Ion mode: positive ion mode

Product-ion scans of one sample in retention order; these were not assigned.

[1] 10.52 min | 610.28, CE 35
195.21[17]
196.25[6]
236.21[5]
237.19[5]
365.15[8]
366.16[12]
368.24[8]
369.23[12]
397.21[56]
398.20[100]
436.26[9]
437.21[14]
448.18[56]
449.19[99]
577.44[5]
578.39[36]
592.25[9]

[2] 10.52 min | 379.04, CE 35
309.99[30]
310.94[100]

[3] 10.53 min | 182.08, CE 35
136.21[26]
165.07[100]

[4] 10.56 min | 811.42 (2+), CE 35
666.18[13]
666.87[5]
680.24[45]
680.94[13]
722.68[14]
723.48[5]
727.95[6]
736.31[14]
736.98[100]
737.92[5]
788.33[18]
789.01[8]
793.52[7]
1066.56[7]
1164.67[10]
1165.58[15]
1166.64[5]
1221.66[4]
1222.55[6]

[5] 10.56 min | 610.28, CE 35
195.13[16]
196.23[6]
236.23[9]
365.21[9]
366.18[12]
368.15[9]
369.30[8]
397.23[72]
398.23[97]
436.17[13]
437.21[11]
448.22[78]
449.17[100]
577.25[11]
578.30[35]
592.18[5]
593.11[4]

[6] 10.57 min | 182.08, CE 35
136.19[27]
165.11[100]

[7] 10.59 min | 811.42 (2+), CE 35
308.17[4]
666.20[12]
666.98[4]
680.20[52]
680.88[16]
722.80[15]
723.47[8]
728.02[7]
736.73[100]
737.42[24]
788.48[22]
793.71[6]
1065.38[6]
1066.46[8]
1164.64[10]
1165.58[20]
1166.54[8]
1222.45[8]

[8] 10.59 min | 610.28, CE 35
195.13[17]
196.15[6]
236.22[6]
365.09[7]
366.25[11]
368.16[7]
369.26[12]
397.21[55]
398.25[100]
436.01[10]
437.19[17]
448.21[54]
449.21[100]
578.28[36]

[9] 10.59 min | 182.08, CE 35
136.17[26]
165.13[100]

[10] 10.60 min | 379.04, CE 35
310.00[30]
311.02[100]

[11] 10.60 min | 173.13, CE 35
59.38[18]
113.66[8]
114.51[12]
115.30[6]
116.27[17]
117.16[21]
127.17[30]
128.32[21]
129.31[9]
130.37[17]
131.26[34]
132.12[61]
141.18[7]
143.33[7]
144.57[5]
145.32[46]
150.03[13]
150.98[6]
152.30[15]
155.09[100]
156.26[33]
158.40[13]
164.13[59]

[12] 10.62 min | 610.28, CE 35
195.13[22]
196.25[5]
236.24[9]
237.20[4]
365.25[9]
366.37[12]
368.17[9]
369.18[11]
397.24[75]
398.24[100]
436.25[12]
437.28[9]
448.21[90]
449.23[98]
577.33[13]
578.24[35]
592.28[6]
593.35[5]

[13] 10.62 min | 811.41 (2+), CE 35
666.40[22]
680.23[53]
681.01[13]
723.00[18]
727.92[8]
736.77[100]
737.47[35]
788.31[20]
788.92[7]
793.66[11]
995.50[5]
1066.47[6]
1164.58[10]
1165.51[21]
1166.66[8]
1222.52[9]

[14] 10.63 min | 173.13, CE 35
57.21[6]
59.38[17]
95.34[6]
99.31[8]
101.32[7]
114.68[11]
117.23[26]
127.16[48]
128.23[15]
129.35[11]
130.31[18]
131.25[26]
132.12[61]
141.27[6]
143.33[28]
145.16[69]
146.01[4]
150.25[29]
151.42[11]
152.41[16]
155.09[100]
156.14[58]
159.02[8]
164.18[49]
164.84[10]

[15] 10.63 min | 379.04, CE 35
310.01[30]
310.99[100]

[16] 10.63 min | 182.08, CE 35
136.20[28]
165.14[100]

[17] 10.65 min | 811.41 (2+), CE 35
666.18[9]
680.23[45]
680.91[12]
722.77[11]
723.60[6]
728.02[8]
736.91[100]
737.93[5]
788.55[24]
793.57[10]
995.39[4]
1066.44[6]
1164.50[7]
1165.47[16]
1166.53[5]
1222.54[6]

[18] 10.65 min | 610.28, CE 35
195.13[13]
196.20[5]
236.24[6]
237.30[4]
365.35[7]
366.24[9]
368.29[6]
369.24[12]
397.21[49]
398.18[100]
436.16[6]
437.14[13]
448.22[62]
449.17[94]
578.17[37]

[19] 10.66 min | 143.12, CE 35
97.23[7]
101.16[5]
102.21[6]
115.21[6]
122.04[8]
125.18[100]

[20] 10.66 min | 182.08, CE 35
136.28[25]
165.11[100]

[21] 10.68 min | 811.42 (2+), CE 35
666.22[11]
666.99[5]
680.35[54]
681.31[4]
722.80[13]
723.60[5]
728.08[5]
736.28[10]
736.98[100]
737.93[6]
788.25[12]
788.93[7]
793.70[8]
1066.45[6]
1164.56[7]
1165.49[15]
1166.41[6]
1222.52[9]

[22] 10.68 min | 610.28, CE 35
195.14[16]
196.19[5]
236.17[7]
365.17[9]
366.16[15]
368.24[8]
369.29[8]
397.19[67]
398.21[97]
436.16[9]
437.17[11]
448.18[72]
449.16[100]
577.29[11]
578.34[34]
592.32[5]

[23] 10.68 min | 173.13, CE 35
59.43[8]
95.28[5]
101.13[6]
113.28[6]
115.22[6]
117.37[18]
119.29[5]
125.28[5]
127.12[38]
128.21[12]
130.30[12]
131.26[40]
132.20[55]
141.13[12]
143.22[20]
145.20[62]
152.59[14]
155.05[100]
156.14[40]
158.80[10]
160.33[5]
164.09[85]
164.93[7]
172.99[17]

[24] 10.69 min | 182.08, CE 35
136.20[27]
165.12[100]

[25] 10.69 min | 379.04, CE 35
310.16[40]
311.02[100]

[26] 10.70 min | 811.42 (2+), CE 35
666.14[15]
680.18[44]
680.85[16]
722.77[16]
723.63[7]
736.77[100]
737.43[26]
788.47[22]
793.64[14]
1065.44[5]
1066.51[7]
1164.47[8]
1165.45[19]
1166.51[5]
1222.51[8]
1223.44[5]

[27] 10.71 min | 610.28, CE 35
195.12[14]
196.19[6]
236.23[9]
365.18[6]
366.22[11]
368.29[6]
369.31[11]
397.22[51]
398.22[100]
435.36[5]
436.25[9]
437.18[13]
448.13[52]
449.16[86]
578.30[34]
592.21[4]

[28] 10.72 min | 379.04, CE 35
310.05[41]
310.96[100]

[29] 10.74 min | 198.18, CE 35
69.36[30]
79.30[14]
81.29[31]
83.23[48]
93.23[23]
95.21[26]
97.33[47]
100.34[22]
107.21[39]
109.08[7]
111.22[17]
114.26[12]
121.23[27]
125.33[12]
128.31[14]
152.23[57]
156.14[13]
163.29[20]
180.12[67]
181.08[100]

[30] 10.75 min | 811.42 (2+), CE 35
666.22[15]
680.33[62]
722.73[13]
723.50[6]
727.97[6]
736.71[100]
737.35[30]
738.05[5]
788.44[28]
793.58[11]
802.02[4]
995.46[4]
1065.50[5]
1066.50[7]
1164.60[10]
1165.53[16]
1166.61[7]
1222.49[8]

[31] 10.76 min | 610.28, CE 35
195.15[15]
196.29[7]
236.20[6]
237.20[5]
365.15[10]
366.25[11]
368.18[8]
369.26[10]
397.20[64]
398.20[100]
436.28[12]
437.16[11]
448.24[74]
449.20[100]
577.25[9]
578.34[30]

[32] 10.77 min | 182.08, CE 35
136.28[25]
165.13[100]

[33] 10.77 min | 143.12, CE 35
97.19[7]
101.22[5]
102.23[6]
122.17[11]
125.24[100]

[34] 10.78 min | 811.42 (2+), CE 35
666.14[12]
667.03[4]
680.24[47]
680.91[16]
722.76[13]
728.14[5]
736.91[100]
737.96[5]
788.46[20]
793.65[10]
995.46[4]
1065.73[5]
1066.55[5]
1164.56[5]
1165.54[14]
1166.50[5]
1222.46[6]

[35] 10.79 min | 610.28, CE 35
195.12[19]
196.23[7]
236.18[8]
365.15[11]
366.27[18]
368.21[9]
369.29[10]
397.21[71]
398.25[100]
434.27[4]
436.20[9]
437.22[12]
448.21[75]
449.20[98]
577.20[11]
578.21[37]
592.20[7]
593.17[5]

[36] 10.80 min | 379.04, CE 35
310.01[35]
310.97[100]

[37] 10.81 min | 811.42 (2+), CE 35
666.60[13]
680.35[53]
722.83[11]
723.46[6]
728.04[6]
736.91[100]
737.94[6]
788.36[17]
789.08[8]
793.68[7]
1066.42[6]
1164.49[9]
1165.57[15]
1222.53[7]

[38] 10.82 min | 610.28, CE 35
174.23[4]
195.13[15]
196.30[6]
236.15[8]
365.25[9]
366.29[14]
368.18[6]
369.25[10]
397.23[55]
398.25[100]
436.15[8]
437.17[12]
448.22[64]
449.30[100]
577.33[9]
578.31[35]
592.30[5]

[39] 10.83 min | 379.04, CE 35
310.00[34]
311.06[100]

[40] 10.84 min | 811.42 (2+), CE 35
666.17[18]
680.19[50]
681.00[18]
722.77[14]
723.48[5]
728.23[6]
736.36[11]
736.98[100]
737.91[4]
788.30[16]
788.99[10]
793.27[6]
793.98[9]
995.43[4]
1065.47[4]
1066.51[9]
1164.60[11]
1165.57[14]
1166.59[8]
1222.60[10]
